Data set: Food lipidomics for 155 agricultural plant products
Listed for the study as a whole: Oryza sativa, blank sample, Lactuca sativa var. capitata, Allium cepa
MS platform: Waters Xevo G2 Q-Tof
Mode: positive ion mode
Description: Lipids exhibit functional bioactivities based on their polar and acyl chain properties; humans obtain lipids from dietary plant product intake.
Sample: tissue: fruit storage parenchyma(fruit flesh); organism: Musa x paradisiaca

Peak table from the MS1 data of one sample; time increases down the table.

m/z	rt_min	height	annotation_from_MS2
147.932	0.16	1.3e3
365.106	0.25	7.3e4
381.080	0.25	4.9e4
203.054	0.25	4.0e4
127.041	0.25	1.8e4
145.051	0.25	1.3e4
325.113	0.25	1.0e4
360.151	0.25	9.4e3
180.088	0.25	8.6e3
160.077	0.25	7.7e3
289.093	0.25	6.3e3
163.061	0.25	6.2e3
383.081	0.25	5.1e3
198.098	0.25	4.0e3
707.220	0.25	1.2e3
343.122	0.25	1.2e3
170.082	0.28	4.3e3
132.103	0.28	3.5e3
217.072	0.28	3.2e3
138.057	0.28	2.2e3
130.161	0.28	2.0e3
118.087	0.28	1.6e3
188.074	0.28	1.4e3
121.064	0.28	1.3e3
156.078	0.31	4.2e3
152.072	0.31	3.1e3
130.051	0.31	2.7e3
410.251	0.31	2.2e3
392.242	0.31	2.1e3
175.121	0.31	1.7e3
364.211	0.33	3.1e3
211.133	0.35	1.6e3
247.132	0.36	1.2e3
195.102	0.40	2.4e3
195.139	0.44	1.4e3
249.206	0.56	1.5e3
170.131	0.59	1.1e3
267.186	0.80	2.5e3
293.213	0.88	1.3e3
147.932	0.92	2.1e3
221.118	0.96	1.3e3
190.958	0.99	1.3e3
294.208	1.02	1.1e3
188.959	1.09	1.1e3
149.931	1.12	1.2e3
171.149	1.13	1.4e3
277.217	1.22	1.7e3
149.932	1.23	1.1e3
188.957	1.27	1.2e3
149.023	1.28	4.6e3
279.160	1.28	2.5e3
205.085	1.29	1.7e3
519.324	1.31	4.4e3
518.323	1.32	1.3e4
476.278	1.36	1.8e3
519.324	1.39	2.5e3
494.324	1.42	1.7e3
147.933	1.43	1.3e3
279.232	1.44	2.7e3
277.217	1.45	2.3e3
318.300	1.51	4.3e4
520.339	1.61	1.9e4	LPC 18:2, C26H50NO7P [M+H]+
478.294	1.64	2.1e3
302.306	1.71	4.2e3
504.324	1.80	1.2e4
487.298	1.80	6.3e3
546.363	1.80	2.6e3
518.334	1.80	1.7e3
532.355	1.80	1.4e3
228.233	1.83	1.3e3
147.932	1.87	1.2e3
344.315	1.91	9.1e3
496.339	1.92	2.5e4	LPC 16:0, C24H50NO7P [M+H]+
293.249	1.92	1.2e3
522.355	1.93	5.7e3
454.294	1.93	5.0e3
523.361	2.00	1.9e3
188.960	2.09	1.1e3
522.348	2.10	1.5e3
588.367	2.17	1.5e3
566.381	2.18	2.2e5
184.075	2.20	1.6e3
315.253	2.30	3.3e4
301.236	2.30	3.8e3
241.180	2.30	3.5e3
259.192	2.30	2.8e3
256.263	2.37	5.7e3
385.130	2.39	1.5e3
387.130	2.39	1.6e3
580.395	2.40	1.8e3
524.373	2.42	2.6e3
190.958	2.44	1.2e3
331.286	2.48	1.4e3
282.279	2.50	1.3e3
353.265	2.50	1.8e3
353.270	2.50	1.3e3
149.931	2.53	1.1e3
282.223	2.66	3.2e3
188.958	2.66	1.2e3
444.372	2.70	1.2e3
193.160	2.70	2.0e3
271.229	2.70	1.2e3
228.196	2.71	9.2e3
173.134	2.71	1.4e3
444.380	2.71	1.4e3
211.170	2.71	1.6e3
445.396	2.71	1.7e3
175.149	2.71	1.3e3
226.183	2.71	1.1e3
400.381	2.74	1.4e3
284.295	2.79	6.2e3
431.384	2.84	1.4e3
417.367	2.84	1.2e3
244.191	2.84	3.2e3
193.159	2.85	2.1e3
445.399	2.85	1.6e3
228.196	2.85	9.1e3
211.172	2.85	1.3e3
287.222	2.86	1.2e3
431.379	2.86	1.1e3
175.149	2.86	1.1e3
211.166	2.86	1.9e3
188.959	2.86	1.2e3
566.382	2.90	1.1e3
310.310	2.93	1.1e3
147.933	2.98	1.5e3
583.394	2.99	1.9e3
381.351	2.99	1.7e3
188.959	3.01	1.2e3
190.960	3.02	1.1e3
414.267	3.10	1.2e3
391.284	3.12	3.6e4
149.025	3.12	9.2e3
167.035	3.12	6.6e3
279.160	3.12	5.2e3
450.358	3.12	3.2e3
209.082	3.12	2.1e3
251.129	3.12	1.2e3
436.342	3.14	1.9e3
592.454	3.16	6.8e3
395.366	3.17	8.4e3
371.315	3.17	4.5e3
597.408	3.17	4.2e3
1171.839	3.17	1.2e3
279.163	3.22	1.5e3
429.372	3.24	1.4e3
585.411	3.25	4.1e3
312.327	3.25	2.3e3
383.367	3.26	9.2e3
580.456	3.26	5.9e3
395.366	3.30	4.5e3
255.212	3.30	1.1e3
592.455	3.31	5.2e3
597.413	3.31	3.1e3
738.503	3.31	2.6e3
700.496	3.32	1.4e3
700.484	3.32	1.7e3
338.341	3.34	2.7e4
750.500	3.35	3.1e3
750.506	3.36	3.1e3
600.430	3.37	2.0e3
1175.865	3.39	3.2e3
772.547	3.39	1.4e3
397.382	3.40	4.8e4
594.472	3.40	3.0e4	C35H64NO6+
1171.917	3.40	3.3e3
599.428	3.41	4.9e3
928.597	3.41	3.7e3
933.555	3.43	1.1e3
824.525	3.44	1.7e3
808.509	3.44	1.4e3
547.471	3.45	1.6e3
807.498	3.45	1.6e3
568.426	3.48	9.4e3
400.352	3.48	1.3e3
740.522	3.49	2.2e3
419.315	3.49	2.7e3
399.346	3.50	5.2e3
959.567	3.51	7.8e3
724.494	3.51	1.6e3
726.505	3.51	1.5e3
741.523	3.51	1.2e3
954.611	3.52	5.0e4
850.542	3.52	2.8e4
752.520	3.52	2.2e4	PC 34:5, C42H74NO8P [M+H]+
573.486	3.52	2.2e4
956.615	3.52	8.6e3
613.480	3.52	2.2e3
702.505	3.52	1.9e3
968.624	3.52	1.5e3
930.612	3.61	1.6e4
936.570	3.61	2.1e3
778.535	3.63	1.8e5	C44H76NO8P [M+H]+
736.490	3.63	3.1e4	PE 36:6, C41H70NO8P [M+H]+
549.488	3.63	4.1e3
827.551	3.63	1.1e3
762.526	3.65	7.9e3
745.499	3.65	5.5e3
837.569	3.66	2.7e3
728.519	3.68	1.7e4	PC 32:3, C40H74NO8P [M+H]+
